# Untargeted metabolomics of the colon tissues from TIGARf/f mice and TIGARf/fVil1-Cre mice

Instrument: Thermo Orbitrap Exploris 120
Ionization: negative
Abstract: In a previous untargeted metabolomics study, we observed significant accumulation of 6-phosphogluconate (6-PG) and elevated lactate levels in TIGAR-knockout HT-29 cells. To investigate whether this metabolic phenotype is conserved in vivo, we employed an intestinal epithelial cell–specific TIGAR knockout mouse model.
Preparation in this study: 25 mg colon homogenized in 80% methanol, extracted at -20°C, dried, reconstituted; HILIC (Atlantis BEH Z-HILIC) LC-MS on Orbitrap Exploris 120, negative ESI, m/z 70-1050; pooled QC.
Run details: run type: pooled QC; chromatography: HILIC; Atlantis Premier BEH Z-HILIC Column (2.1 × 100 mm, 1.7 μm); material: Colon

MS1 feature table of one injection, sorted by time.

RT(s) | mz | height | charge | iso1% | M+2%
138 | 71.014 | 1.7e6 | 1 | 5 | -
138 | 250.996 | 1.7e6 | 1 | 5 | 5
138 | 190.018 | 1.5e6 | - | - | -
138 | 106.981 | 8.1e5 | - | - | -
138 | 168.014 | 3.9e6 | 1 | 5 | -
138 | 194.049 | 1.7e6 | 1 | 10 | -
138 | 146.966 | 1.6e6 | - | - | -
138 | 133.016 | 4.4e5 | - | - | -
138 | 73.030 | 1.4e6 | - | - | -
138 | 127.040 | 9.5e5 | - | - | -
138 | 163.061 | 2.6e6 | - | - | -
138 | 243.160 | 8.6e5 | 1 | 14 | -
138 | 203.087 | 6.8e5 | - | - | -
139 | 131.091 | 2.5e6 | - | - | -
139 | 168.989 | 1.3e6 | 1 | 5 | -
139 | 124.007 | 5.7e5 | - | - | -
139 | 145.051 | 4.8e5 | - | - | -
139 | 167.021 | 4.0e6 | 1 | 20 | 5
139 | 216.990 | 1.9e6 | 1 | 4 | 5
139 | 79.957 | 9.9e5 | - | - | -
139 | 167.017 | 7.2e5 | - | - | -
139 | 334.119 | 4.4e6 | 1 | 18 | 49
139 | 189.034 | 1.0e6 | - | - | -
139 | 99.009 | 7.8e5 | - | - | -
139 | 155.046 | 7.7e5 | - | - | -
139 | 321.020 | 7.3e5 | 1 | 11 | 11
139 | 180.034 | 4.8e5 | - | - | -
139 | 436.143 | 4.2e5 | - | - | -
140 | 142.999 | 3.0e6 | 1 | 6 | -
140 | 173.009 | 1.9e6 | 1 | 7 | -
140 | 306.029 | 6.5e5 | 1 | 10 | -
140 | 191.020 | 5.7e5 | 1 | 11 | -
140 | 321.100 | 5.6e5 | 1 | 17 | -
140 | 144.046 | 3.9e5 | - | - | -
140 | 442.139 | 2.4e6 | 1 | 21 | 4
140 | 103.040 | 1.4e6 | - | - | -
140 | 147.030 | 8.7e5 | 1 | 8 | -
140 | 87.009 | 5.5e5 | - | - | -
140 | 298.108 | 5.3e5 | 1 | 21 | -
140 | 83.025 | 5.1e5 | 1 | 7 | -
140 | 287.014 | 3.2e6 | 1 | 9 | 13
140 | 353.102 | 1.3e6 | 1 | 14 | 5
140 | 196.028 | 8.8e5 | - | - | -
140 | 122.025 | 6.9e5 | - | - | -
140 | 180.034 | 5.7e5 | - | - | -
140 | 71.014 | 1.3e6 | - | - | -
140 | 134.008 | 9.1e5 | - | - | -
140 | 296.081 | 4.2e5 | 1 | 12 | -
141 | 103.040 | 2.2e6 | - | - | -
141 | 145.051 | 1.1e6 | - | - | -
141 | 119.017 | 5.0e5 | - | - | -
141 | 309.119 | 6.3e5 | 1 | 15 | -
141 | 203.082 | 6.2e5 | - | - | -
141 | 440.213 | 1.1e6 | 1 | 21 | -
141 | 101.024 | 1.0e6 | - | - | -
141 | 294.156 | 8.4e5 | 1 | 15 | -
141 | 168.989 | 1.2e6 | - | - | -
141 | 196.029 | 9.8e5 | 1 | 7 | 6
141 | 205.072 | 7.7e5 | 1 | 11 | -
141 | 286.093 | 5.3e5 | - | - | -
142 | 217.003 | 1.1e6 | - | - | -
142 | 117.056 | 6.5e5 | - | - | -
142 | 368.131 | 2.9e6 | 1 | 13 | 1
142 | 103.040 | 1.9e6 | - | - | -
143 | 285.089 | 4.6e6 | - | - | -
143 | 178.018 | 3.3e6 | - | - | -
143 | 242.078 | 2.4e6 | 1 | 10 | -
143 | 109.041 | 5.3e5 | - | - | -
143 | 141.017 | 2.4e6 | - | - | -
143 | 89.024 | 9.6e5 | - | - | -
143 | 214.016 | 1.7e6 | 1 | 7 | 5
144 | 157.037 | 1.1e6 | - | - | -
144 | 217.003 | 1.0e6 | - | - | -
144 | 134.008 | 1.0e6 | 1 | 7 | -
144 | 222.135 | 1.7e6 | 1 | 10 | -
144 | 117.056 | 9.2e5 | - | - | -
144 | 293.208 | 1.8e6 | 1 | 15 | -
145 | 164.072 | 7.4e5 | 1 | 19 | -
145 | 119.035 | 1.0e6 | - | - | -
145 | 191.020 | 4.0e5 | - | - | -
146 | 437.277 | 6.5e5 | 1 | 27 | -
146 | 351.177 | 2.4e6 | 1 | 14 | 2
146 | 89.024 | 1.2e6 | 1 | 4 | -
146 | 220.083 | 2.8e6 | 1 | 8 | -
146 | 119.035 | 2.0e6 | 1 | 5 | -
146 | 222.098 | 1.8e6 | - | - | -
146 | 101.024 | 1.3e6 | - | - | -
146 | 215.065 | 9.2e5 | 1 | 6 | -
146 | 100.040 | 5.0e5 | - | - | -
146 | 160.062 | 4.3e5 | - | - | -
146 | 157.037 | 3.1e6 | - | - | -
146 | 353.102 | 3.0e6 | 1 | 13 | 5
146 | 145.051 | 1.9e6 | 1 | 8 | -
146 | 87.009 | 5.3e5 | - | - | -
146 | 442.138 | 4.9e5 | 1 | 20 | -
147 | 142.999 | 1.6e6 | 1 | 7 | -
147 | 196.029 | 1.3e6 | 1 | 7 | 6
147 | 173.009 | 1.0e6 | 1 | 7 | -
147 | 216.990 | 6.9e5 | - | - | -
147 | 97.004 | 5.6e5 | - | - | -
147 | 85.004 | 4.6e5 | - | - | -
147 | 355.117 | 4.1e5 | 1 | 14 | 18
147 | 217.035 | 1.0e6 | 1 | 10 | -
147 | 310.113 | 4.7e5 | - | - | -
147 | 337.063 | 4.4e5 | - | - | -
147 | 131.091 | 2.2e6 | - | - | -
147 | 114.031 | 6.1e5 | - | - | -
147 | 111.020 | 1.5e6 | 1 | 6 | -
148 | 175.025 | 1.4e6 | - | - | -
148 | 486.146 | 4.9e5 | 1 | 23 | -
148 | 99.009 | 1.3e6 | - | - | -
148 | 168.989 | 1.2e6 | - | - | -
148 | 383.108 | 6.1e5 | - | - | -
148 | 146.966 | 4.9e5 | - | - | -
148 | 85.029 | 2.9e6 | - | - | -
149 | 175.025 | 1.7e6 | - | - | -
149 | 229.145 | 1.6e6 | - | - | -
149 | 420.095 | 4.5e5 | - | - | -
149 | 147.030 | 4.4e5 | 1 | 10 | -
149 | 131.091 | 1.4e6 | - | - | -
149 | 99.009 | 1.3e6 | - | - | -
149 | 337.040 | 6.7e5 | - | - | -
149 | 152.002 | 4.6e5 | - | - | -
149 | 164.072 | 4.0e5 | - | - | -
150 | 294.993 | 6.9e5 | - | - | -
150 | 192.023 | 5.8e5 | - | - | -
150 | 159.093 | 4.2e5 | - | - | -
150 | 85.029 | 2.9e6 | 1 | 5 | -
150 | 175.025 | 1.2e6 | 1 | 8 | -
150 | 131.091 | 1.0e6 | - | - | -
150 | 285.086 | 7.2e5 | 1 | 19 | -
150 | 101.024 | 6.0e5 | - | - | -
150 | 288.060 | 5.7e5 | 1 | 12 | -
150 | 225.065 | 5.5e5 | - | - | -
151 | 168.989 | 1.1e6 | - | - | -
151 | 217.003 | 1.1e6 | - | - | -
151 | 111.020 | 7.6e5 | - | - | -
151 | 89.024 | 5.7e5 | - | - | -
151 | 106.981 | 5.0e5 | - | - | -
152 | 153.998 | 1.2e6 | - | - | -
152 | 153.006 | 7.8e5 | - | - | -
153 | 88.040 | 4.2e5 | - | - | -
153 | 152.005 | 7.8e5 | - | - | -
153 | 83.025 | 4.1e5 | - | - | -
154 | 168.989 | 1.2e6 | - | - | -
154 | 148.044 | 3.1e6 | 1 | 9 | -
154 | 153.006 | 1.5e6 | - | - | -
154 | 236.980 | 6.5e5 | - | - | -
154 | 89.024 | 6.1e5 | - | - | -
154 | 122.976 | 7.2e5 | - | - | -
154 | 128.035 | 2.1e6 | - | - | -
154 | 143.046 | 7.5e5 | 1 | 8 | -
154 | 99.009 | 7.4e5 | - | - | -
155 | 145.051 | 8.0e5 | - | - | -
155 | 233.078 | 6.9e5 | 1 | 9 | -
155 | 151.998 | 4.6e5 | - | - | -
155 | 168.989 | 1.1e6 | - | - | -
155 | 154.007 | 4.4e5 | - | - | -
155 | 79.957 | 9.6e5 | - | - | -
156 | 106.981 | 1.7e6 | 1 | 3 | -
156 | 230.047 | 1.0e6 | 1 | 9 | 6
156 | 233.021 | 6.9e5 | - | - | -
156 | 364.087 | 6.4e5 | 1 | 15 | -
156 | 103.040 | 5.5e5 | - | - | -
156 | 285.094 | 4.6e5 | 1 | 13 | -
156 | 88.040 | 2.6e6 | - | - | -
156 | 80.965 | 4.3e5 | - | - | -
156 | 319.077 | 4.2e5 | 1 | 14 | -
157 | 141.017 | 2.0e6 | - | - | -
157 | 258.075 | 1.1e6 | 1 | 10 | 34
157 | 133.051 | 6.2e5 | - | - | -
157 | 99.009 | 6.2e5 | - | - | -
157 | 153.002 | 4.4e5 | - | - | -
157 | 201.088 | 4.3e5 | 1 | 11 | -
157 | 103.040 | 2.7e6 | - | - | -
157 | 371.149 | 1.8e6 | 1 | 17 | 5
157 | 186.046 | 1.4e6 | - | - | -
157 | 382.152 | 1.1e6 | 1 | 14 | -
157 | 369.133 | 9.0e5 | 1 | 18 | -
157 | 380.136 | 8.0e5 | - | - | -
157 | 383.167 | 5.3e5 | 1 | 14 | -
157 | 88.040 | 3.4e6 | - | - | -
157 | 128.035 | 2.5e6 | - | - | -
157 | 219.107 | 1.6e6 | 1 | 11 | -
157 | 119.035 | 1.1e6 | 1 | 4 | -
157 | 311.116 | 1.0e6 | - | - | -
157 | 160.062 | 4.5e5 | - | - | -
158 | 188.045 | 1.5e6 | - | - | -
158 | 220.083 | 1.3e6 | 1 | 10 | -
158 | 142.999 | 1.0e6 | 1 | 6 | -
158 | 367.061 | 5.0e5 | - | - | -
158 | 100.040 | 4.9e5 | - | - | -
158 | 325.131 | 4.5e5 | - | - | -
158 | 201.038 | 3.2e6 | - | - | -
158 | 229.145 | 2.3e6 | - | - | -
158 | 106.981 | 1.6e6 | - | - | -
158 | 441.209 | 4.8e5 | 1 | 20 | -
158 | 312.130 | 4.1e5 | 1 | 13 | -
158 | 320.116 | 1.3e6 | - | - | -
159 | 88.040 | 3.4e6 | - | - | -
159 | 130.087 | 3.1e6 | - | - | -
159 | 215.054 | 4.5e5 | - | - | -
159 | 394.098 | 9.4e5 | 1 | 15 | -
159 | 187.048 | 2.8e6 | - | - | -
159 | 87.009 | 2.3e6 | - | - | -
160 | 229.145 | 4.7e6 | 1 | 10 | -
160 | 115.021 | 3.1e6 | - | - | -
160 | 128.035 | 2.3e6 | 1 | 8 | -
160 | 151.061 | 1.2e6 | - | - | -
160 | 85.029 | 5.9e5 | - | - | -
160 | 187.036 | 2.2e6 | - | - | -
160 | 186.051 | 4.7e5 | - | - | -
161 | 187.048 | 4.8e6 | 1 | 17 | -
161 | 201.071 | 1.5e6 | - | - | -
161 | 192.998 | 3.9e5 | - | - | -
161 | 115.021 | 4.8e6 | 1 | 4 | -
161 | 88.040 | 3.5e6 | 1 | 11 | -
161 | 148.044 | 3.0e6 | - | - | -
161 | 203.087 | 2.9e6 | - | - | -
161 | 202.041 | 8.4e5 | - | - | -
161 | 87.009 | 4.6e6 | - | - | -
161 | 256.059 | 7.0e5 | - | - | -
161 | 269.067 | 5.7e5 | - | - | -
162 | 260.057 | 1.1e6 | - | - | -
162 | 164.072 | 5.6e5 | - | - | -
162 | 317.104 | 3.9e5 | - | - | -
162 | 263.094 | 3.7e6 | 1 | 11 | -
162 | 248.082 | 3.0e6 | - | - | -
162 | 293.034 | 1.7e6 | - | - | -
162 | 318.100 | 1.2e6 | - | - | -
162 | 247.063 | 8.6e5 | - | - | -
162 | 100.040 | 4.5e5 | - | - | -
163 | 91.029 | 3.7e6 | 1 | 8 | -
163 | 114.024 | 1.6e6 | - | - | -
163 | 262.098 | 8.8e5 | - | - | -
163 | 219.107 | 3.7e6 | - | - | -
163 | 307.035 | 6.2e5 | - | - | -
163 | 439.193 | 4.4e5 | - | - | -
164 | 226.089 | 4.3e5 | - | - | -
164 | 91.029 | 5.0e6 | - | - | -
164 | 303.081 | 2.2e6 | - | - | -
164 | 316.121 | 1.8e6 | - | - | -
164 | 78.919 | 1.3e6 | - | - | -
164 | 146.082 | 1.3e6 | - | - | -
164 | 437.214 | 9.6e5 | 1 | 17 | -
164 | 222.012 | 8.4e5 | - | - | -
164 | 189.067 | 7.3e5 | - | - | -
164 | 315.125 | 5.5e5 | - | - | -
164 | 175.088 | 4.8e5 | - | - | -
164 | 331.086 | 4.6e5 | - | - | -
164 | 243.968 | 4.2e5 | - | - | -
164 | 220.108 | 4.1e5 | - | - | -
164 | 80.917 | 1.5e6 | - | - | -
164 | 217.012 | 5.8e5 | - | - | -
164 | 72.993 | 4.2e5 | - | - | -
164 | 202.074 | 4.7e5 | - | - | -
165 | 71.014 | 4.8e6 | - | - | -
165 | 186.048 | 1.2e6 | 1 | 15 | 68
165 | 330.117 | 1.1e6 | - | - | -
165 | 115.021 | 4.6e6 | - | - | -
165 | 200.061 | 1.8e6 | - | - | -
165 | 130.051 | 1.0e6 | - | - | -
165 | 345.228 | 4.9e5 | - | - | -
165 | 606.919 | 4.4e5 | - | - | -
166 | 187.038 | 1.8e6 | - | - | -
166 | 111.020 | 8.1e5 | - | - | -
166 | 169.041 | 6.3e5 | - | - | -
166 | 115.021 | 3.1e6 | - | - | -
166 | 146.966 | 1.4e6 | - | - | -
166 | 174.002 | 1.0e6 | - | - | -
166 | 187.049 | 2.5e6 | - | - | -
166 | 130.087 | 2.1e6 | - | - | -
166 | 171.027 | 9.3e5 | - | - | -
167 | 87.009 | 2.7e6 | - | - | -
167 | 141.017 | 1.3e6 | - | - | -
167 | 146.966 | 1.1e6 | - | - | -
167 | 247.046 | 8.3e5 | 1 | 18 | -
168 | 73.030 | 2.3e6 | - | - | -
168 | 171.028 | 1.2e6 | - | - | -
168 | 130.087 | 2.2e6 | - | - | -
168 | 141.017 | 1.6e6 | - | - | -
168 | 83.025 | 5.1e5 | - | - | -
169 | 124.991 | 4.5e6 | - | - | -
169 | 160.062 | 9.4e5 | - | - | -
169 | 130.088 | 1.7e6 | - | - | -
170 | 241.047 | 7.5e5 | 1 | 10 | -
170 | 171.947 | 5.2e5 | - | - | -
170 | 157.062 | 5.1e5 | 1 | 10 | -
170 | 277.074 | 2.0e6 | 1 | 12 | -
170 | 222.098 | 1.5e6 | 1 | 11 | -
170 | 276.077 | 5.6e5 | - | - | -
170 | 74.025 | 4.5e5 | - | - | -
170 | 184.073 | 4.4e5 | - | - | -
170 | 85.004 | 1.1e6 | - | - | -
170 | 410.147 | 6.8e5 | 1 | 14 | -
170 | 258.075 | 6.1e5 | - | - | -
171 | 73.030 | 4.5e6 | 1 | 3 | -
171 | 200.061 | 1.6e6 | - | - | -
171 | 429.136 | 7.9e5 | - | - | -
171 | 215.054 | 6.7e5 | - | - | -
171 | 83.025 | 5.6e5 | - | - | -
171 | 146.082 | 5.5e5 | - | - | -
171 | 215.073 | 4.7e5 | 1 | 10 | -
171 | 235.974 | 8.6e5 | - | - | -
172 | 119.035 | 4.2e6 | - | - | -
172 | 90.028 | 2.8e6 | - | - | -
172 | 74.025 | 1.2e6 | - | - | -
172 | 217.003 | 1.0e6 | - | - | -
172 | 215.033 | 5.3e5 | - | - | -
172 | 282.029 | 4.9e5 | - | - | -
172 | 98.025 | 4.8e5 | - | - | -
172 | 397.115 | 4.3e5 | 1 | 14 | -
172 | 307.084 | 4.3e5 | - | - | -
172 | 309.113 | 3.4e6 | 1 | 11 | 5
172 | 116.035 | 3.0e6 | - | - | -
172 | 367.105 | 9.9e5 | 1 | 16 | -
172 | 71.014 | 9.3e5 | - | - | -
172 | 179.056 | 8.4e5 | - | - | -
172 | 251.097 | 8.0e5 | - | - | -
173 | 119.035 | 4.7e6 | 1 | 5 | -
173 | 98.025 | 1.1e6 | - | - | -
173 | 258.079 | 7.3e5 | 1 | 11 | -
173 | 130.087 | 1.6e6 | - | - | -
173 | 234.976 | 5.0e5 | - | - | -
173 | 116.035 | 5.0e6 | 1 | 4 | -
173 | 74.025 | 2.7e6 | 1 | 2 | -
173 | 168.989 | 9.0e5 | - | - | -
174 | 146.082 | 1.3e6 | 1 | 7 | -
174 | 98.025 | 1.1e6 | 1 | 5 | -
174 | 245.039 | 9.1e5 | - | - | -
174 | 281.108 | 7.1e5 | - | - | -
174 | 72.045 | 3.9e5 | - | - | -
174 | 186.046 | 1.9e6 | 1 | 9 | -
174 | 75.009 | 6.8e5 | - | - | -
174 | 198.075 | 6.1e5 | - | - | -
174 | 149.045 | 4.8e5 | - | - | -
174 | 129.019 | 1.6e6 | - | - | -
174 | 128.072 | 6.5e5 | - | - | -
174 | 176.002 | 5.2e5 | - | - | -
174 | 147.066 | 4.1e5 | - | - | -
174 | 146.082 | 1.3e6 | - | - | -
174 | 117.056 | 4.3e5 | - | - | -
175 | 130.087 | 1.5e6 | - | - | -
175 | 182.013 | 7.7e5 | - | - | -
175 | 141.017 | 2.7e6 | 1 | 5 | -
175 | 199.038 | 2.5e6 | 1 | 6 | -
175 | 142.999 | 9.4e5 | - | - | -
175 | 146.966 | 7.8e5 | - | - | -
176 | 243.018 | 1.7e6 | 1 | 7 | 5
176 | 253.060 | 8.0e5 | 1 | 9 | -
176 | 173.009 | 5.8e5 | - | - | -
176 | 226.049 | 5.5e5 | - | - | -
176 | 150.023 | 1.3e6 | - | - | -
176 | 198.075 | 1.1e6 | - | - | -
176 | 99.009 | 4.2e5 | - | - | -
176 | 228.085 | 4.3e5 | - | - | -
177 | 146.046 | 4.1e5 | - | - | -
177 | 117.075 | 1.3e6 | - | - | -
177 | 99.009 | 4.1e5 | 1 | 10 | -
178 | 146.966 | 1.6e6 | - | - | -
178 | 159.066 | 1.5e6 | 1 | 9 | -
178 | 288.120 | 6.0e5 | 1 | 15 | -
178 | 130.051 | 4.0e5 | - | - | -
179 | 350.109 | 3.6e6 | 1 | 12 | 2
179 | 481.208 | 9.8e5 | 1 | 28 | -
179 | 206.046 | 9.8e5 | - | - | -
179 | 161.046 | 6.0e5 | - | - | -
179 | 146.966 | 1.8e6 | - | - | -
179 | 283.078 | 7.2e5 | - | - | -
179 | 187.042 | 3.2e6 | - | - | -
179 | 87.009 | 1.4e6 | - | - | -
179 | 119.035 | 1.1e6 | - | - | -
179 | 99.009 | 5.4e5 | - | - | -
179 | 301.057 | 4.2e5 | 1 | 17 | -
179 | 198.075 | 1.2e6 | - | - | -
179 | 190.044 | 5.6e5 | - | - | -
180 | 162.056 | 3.3e6 | - | - | -
180 | 117.075 | 2.2e6 | - | - | -
180 | 217.083 | 4.1e5 | 1 | 11 | -
180 | 128.072 | 1.8e6 | - | - | -
180 | 90.028 | 9.3e5 | - | - | -
180 | 400.197 | 4.3e5 | 1 | 19 | -
180 | 130.087 | 1.1e6 | - | - | -
180 | 255.133 | 8.4e5 | - | - | -
181 | 99.009 | 1.4e6 | 1 | 6 | -
181 | 287.058 | 6.3e5 | - | - | -
181 | 162.056 | 3.7e6 | 1 | 10 | -
181 | 174.017 | 3.5e6 | 1 | 7 | 2
181 | 87.045 | 3.5e6 | - | - | -
181 | 274.018 | 1.2e6 | 1 | 11 | -
181 | 288.966 | 1.2e6 | 1 | 7 | -
181 | 160.040 | 7.0e5 | - | - | -
181 | 131.035 | 6.9e5 | - | - | -
181 | 387.074 | 5.8e5 | 1 | 17 | -
181 | 141.017 | 1.6e6 | - | - | -
181 | 215.129 | 1.2e6 | 1 | 14 | -
182 | 99.009 | 1.2e6 | - | - | -
182 | 487.237 | 7.8e5 | 1 | 26 | 6
182 | 131.035 | 3.0e6 | 1 | 6 | -
183 | 289.039 | 5.9e5 | 1 | 17 | -
